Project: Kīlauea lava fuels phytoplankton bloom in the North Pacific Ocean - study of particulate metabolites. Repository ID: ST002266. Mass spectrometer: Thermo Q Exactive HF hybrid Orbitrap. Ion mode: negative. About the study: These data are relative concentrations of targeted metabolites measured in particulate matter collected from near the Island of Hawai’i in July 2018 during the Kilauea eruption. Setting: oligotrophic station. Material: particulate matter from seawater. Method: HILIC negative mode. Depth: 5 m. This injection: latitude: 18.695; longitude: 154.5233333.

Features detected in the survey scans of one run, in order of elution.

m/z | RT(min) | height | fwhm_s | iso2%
133.051 | 20.03 | 7.2e4 | 5 | -
61.027 | 20.04 | 1.9e5 | 35 | -
121.028 | 20.04 | 1.6e5 | 53 | -
98.966 | 20.04 | 1.3e5 | 20 | -
312.897 | 20.04 | 6.8e4 | 9 | -
92.959 | 20.06 | 2.4e5 | 109 | -
99.925 | 20.06 | 9.3e4 | 10 | -
172.976 | 20.06 | 6.8e4 | 16 | -
87.008 | 20.06 | 6.8e4 | 30 | -
61.008 | 20.07 | 9.6e4 | 35 | -
443.857 | 20.09 | 6.3e4 | 5 | -
161.979 | 20.12 | 1.2e5 | 52 | -
184.938 | 20.15 | 6.7e4 | 9 | -
148.112 | 20.15 | 6.6e4 | 13 | -
165.019 | 20.15 | 5.8e4 | 5 | -
214.080 | 20.16 | 2.4e5 | 39 | -
60.974 | 20.16 | 9.5e4 | 20 | -
312.397 | 20.16 | 6.2e4 | 7 | -
207.953 | 20.18 | 1.4e5 | 67 | -
129.091 | 20.18 | 1.1e5 | 104 | -
136.979 | 20.18 | 8.6e4 | 38 | -
152.947 | 20.18 | 5.8e4 | 9 | -
194.906 | 20.18 | 5.1e4 | 4 | -
157.012 | 20.19 | 7.9e4 | 6 | -
122.035 | 20.21 | 1.6e5 | 5 | -
92.024 | 20.21 | 1.3e5 | 6 | -
121.051 | 20.21 | 1.3e5 | 12 | -
81.045 | 20.21 | 1.1e5 | 18 | -
228.070 | 20.21 | 9.9e4 | 110 | -
171.067 | 20.21 | 8.0e4 | 6 | -
159.067 | 20.21 | 5.9e4 | 6 | -
212.018 | 20.21 | 5.3e4 | 8 | -
68.013 | 20.23 | 2.0e5 | 16 | -
61.114 | 20.27 | 2.8e5 | 4 | -
145.051 | 20.27 | 2.5e5 | 13 | -
148.051 | 20.27 | 1.5e5 | 12 | -
163.062 | 20.27 | 1.3e5 | 26 | -
157.051 | 20.27 | 8.8e4 | 5 | -
312.897 | 20.27 | 8.8e4 | 5 | -
249.971 | 20.27 | 8.6e4 | 28 | -
